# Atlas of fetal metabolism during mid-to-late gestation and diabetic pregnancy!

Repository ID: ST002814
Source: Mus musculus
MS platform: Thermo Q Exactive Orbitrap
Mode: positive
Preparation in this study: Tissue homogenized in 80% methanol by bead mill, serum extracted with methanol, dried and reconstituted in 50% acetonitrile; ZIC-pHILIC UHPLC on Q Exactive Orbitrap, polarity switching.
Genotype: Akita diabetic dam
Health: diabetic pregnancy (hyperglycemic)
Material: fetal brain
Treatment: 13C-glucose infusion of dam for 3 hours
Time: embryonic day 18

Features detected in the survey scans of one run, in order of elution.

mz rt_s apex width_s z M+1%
229.1114 406 5.2e4 19 - -
416.1554 406 5.1e4 21 - -
350.1011 406 4.7e4 15 - -
200.1034 406 4.3e4 40 - -
366.1150 406 3.3e4 12 - -
231.1169 406 3.2e4 25 - -
226.1084 406 3.2e4 19 - -
252.1436 406 3.0e4 59 - -
211.1003 406 2.2e4 18 - -
401.1752 406 1.9e4 22 - -
139.0500 406 1.9e4 19 - -
261.1550 406 1.7e4 19 - -
255.1173 409 2.1e5 18 1 18
302.1438 409 1.9e5 21 - -
310.1199 409 1.5e5 21 - -
280.1092 409 1.4e5 18 - -
212.0862 409 1.1e5 28 - -
285.1276 409 7.3e4 21 - -
164.0291 409 7.1e4 18 - -
384.1486 409 7.0e4 37 - -
260.1712 409 5.7e4 18 - -
261.1375 409 5.6e4 18 - -
287.1345 409 5.2e4 18 - -
187.1075 409 4.0e4 18 - -
249.0367 409 3.9e4 18 - -
290.0632 409 3.9e4 12 - -
441.1541 409 3.8e4 19 - -
102.1281 409 3.7e4 18 - -
574.0929 409 3.6e4 19 - -
387.0182 409 3.6e4 19 - -
212.0785 409 3.5e4 34 - -
89.1078 409 3.4e4 34 - -
244.0481 409 2.7e4 15 - -
732.5507 409 1.9e4 25 - -
205.1180 412 2.1e5 21 - -
212.0842 412 1.7e5 37 - -
212.1052 412 1.5e5 50 - -
234.0667 412 1.5e5 21 - -
314.0839 412 1.2e5 18 - -
198.0427 412 1.2e5 18 - -
292.1021 412 1.1e5 18 - -
174.0759 412 1.1e5 18 - -
236.0727 412 9.2e4 24 - -
235.0696 412 8.7e4 21 - -
320.0736 412 7.3e4 18 - -
411.1601 412 6.2e4 12 - -
234.0967 412 6.1e4 21 - -
503.2070 412 6.1e4 15 - -
332.1104 412 4.1e4 12 - -
307.1091 412 4.1e4 15 - -
308.1637 412 3.7e4 12 - -
493.2048 412 3.3e4 18 - -
327.1028 412 2.9e4 15 - -
326.0938 412 2.7e4 15 - -
760.5813 412 2.7e4 31 - -
358.1964 415 1.6e5 15 1 17
300.1282 415 1.2e5 18 - -
213.0939 415 1.2e5 50 - -
239.1231 415 1.0e5 9 - -
162.0761 415 1.0e5 47 - -
202.0682 415 9.8e4 28 - -
380.1504 415 9.3e4 15 - -
219.0262 415 8.9e4 43 - -
181.0329 415 8.8e4 15 - -
330.1387 415 8.0e4 18 - -
84.0449 415 7.6e4 18 - -
213.0845 415 7.0e4 18 - -
193.0945 415 6.7e4 81 - -
401.2137 415 6.7e4 21 - -
396.1274 415 6.3e4 12 - -
237.0762 415 4.8e4 18 - -
311.1076 415 4.5e4 25 - -
308.0904 415 4.5e4 37 - -
348.0684 415 4.4e4 15 - -
176.0914 415 4.4e4 75 - -
313.1224 415 2.6e4 12 - -
171.1376 415 2.0e4 21 - -
279.0469 418 2.1e5 12 - -
269.1325 418 2.1e5 15 - -
120.0595 418 1.5e5 12 - -
120.0574 418 1.2e5 9 - -
186.1065 418 1.2e5 34 - -
189.0867 418 1.1e5 15 - -
209.0724 418 1.1e5 12 - -
120.0751 418 1.1e5 18 - -
474.1603 418 9.7e4 12 - -
250.1498 418 9.5e4 12 - -
188.1028 418 8.5e4 28 - -
240.1073 418 5.9e4 18 - -
148.0602 418 4.9e4 12 - -
102.0824 418 4.0e4 15 - -
230.0785 418 3.7e4 12 - -
174.0871 421 2.4e5 18 - -
385.1530 421 2.3e5 12 - -
223.0809 421 1.3e5 18 - -
302.1341 421 1.1e5 18 - -
120.0468 421 1.1e5 21 - -
271.1396 421 8.5e4 12 - -
361.0864 424 2.3e5 18 - -
343.1526 424 2.1e5 12 - -
284.0794 424 2.0e5 21 - -
98.9836 424 1.5e5 15 - -
283.1094 424 1.3e5 21 - -
86.0960 424 1.3e5 15 - -
110.0715 424 7.9e4 15 - -
114.0550 424 6.4e4 12 - -
258.0833 430 2.0e5 18 - -
633.1519 430 1.5e5 15 - -
495.1081 430 1.5e5 12 - -
508.1376 430 1.1e5 15 - -
520.2475 433 1.1e5 12 - -
263.2575 436 2.1e5 12 - -
126.0413 436 1.9e5 27 - -
257.0795 436 1.7e5 15 - -
325.1532 436 1.2e5 18 - -
115.0500 436 8.3e4 33 - -
257.0907 439 2.4e5 12 - -
126.0032 439 2.3e5 18 - -
468.1078 439 1.9e5 12 - -
628.0759 439 1.5e5 18 - -
520.0856 439 1.2e5 18 - -
315.1485 442 1.4e5 30 - -
90.0325 442 1.0e5 30 - -
91.2861 445 1.6e5 27 - -
249.1552 445 1.2e5 33 - -
258.0749 448 2.3e5 21 - -
235.0413 448 2.0e5 18 - -
598.0979 448 1.6e5 21 - -
479.1386 448 1.3e5 18 - -
647.1330 448 1.2e5 19 - -
552.0818 448 9.2e4 12 - -
123.0555 451 2.1e5 21 - -
136.0613 451 1.7e5 18 - -
147.0638 451 1.6e5 15 - -
130.0656 451 1.6e5 12 - -
378.1145 451 1.3e5 21 - -
261.1439 451 6.4e4 15 - -
152.0930 454 2.0e5 12 - -
177.0389 454 1.8e5 18 - -
170.0921 454 1.1e5 45 - -
194.0657 454 6.3e4 15 - -
107.0804 457 2.4e5 12 - -
358.1631 457 1.6e5 15 - -
147.0844 457 1.6e5 12 - -
192.0498 457 1.4e5 18 - -
161.1281 457 9.3e4 15 - -
124.0870 457 7.4e4 221 - -
160.1078 460 2.3e5 18 - -
110.0715 460 2.1e5 30 - -
147.1016 460 1.7e5 9 - -
413.0884 460 1.7e5 12 - -
250.1393 460 1.6e5 12 - -
433.1050 460 1.6e5 21 - -
108.0828 460 7.9e4 18 - -
268.1021 460 6.6e4 12 - -
270.0637 463 1.5e5 30 - -
229.0849 463 1.4e5 15 - -
295.1129 463 7.3e4 15 - -
231.0643 463 6.6e4 18 - -
104.0523 463 4.4e4 15 - -
157.0739 463 4.2e4 12 - -
105.0770 466 2.0e5 18 - -
330.0725 466 9.0e4 42 - -
342.2014 466 7.9e4 27 - -
276.0837 466 7.5e4 18 - -
88.0762 466 7.5e4 306 - -
168.0323 466 7.4e4 21 - -
272.1431 466 6.5e4 15 - -
361.1820 466 5.1e4 15 - -
274.1754 466 3.4e4 12 - -
104.0853 469 2.3e5 21 - -
152.0733 469 2.0e5 15 - -
266.1228 469 1.9e5 18 1 25
104.0756 469 1.9e5 21 - -
104.0660 469 1.9e5 15 - -
104.0863 469 1.7e5 24 - -
208.1370 469 1.3e5 12 - -
105.0850 469 1.1e5 18 - -
293.1338 469 1.1e5 15 - -
595.1575 469 1.0e5 12 1 49
89.0705 469 8.7e4 12 - -
98.9824 469 8.4e4 33 - -
523.1463 469 7.4e4 12 - -
128.0705 469 7.2e4 27 - -
393.1436 469 5.5e4 12 - -
279.1581 469 5.0e4 21 - -
307.9462 469 4.7e4 12 - -
172.1160 469 4.3e4 12 - -
241.1543 469 3.9e4 12 - -
80.0500 469 3.8e4 12 - -
293.0908 472 1.3e5 21 - -
503.1293 472 1.2e5 12 - -
319.1257 472 1.1e5 15 - -
397.1568 472 1.1e5 24 - -
305.1009 472 1.0e5 30 - -
273.0746 472 7.7e4 27 - -
531.1361 472 7.1e4 15 - -
393.1167 472 4.6e4 12 - -
86.0814 472 4.0e4 12 - -
477.1601 475 1.7e5 18 - -
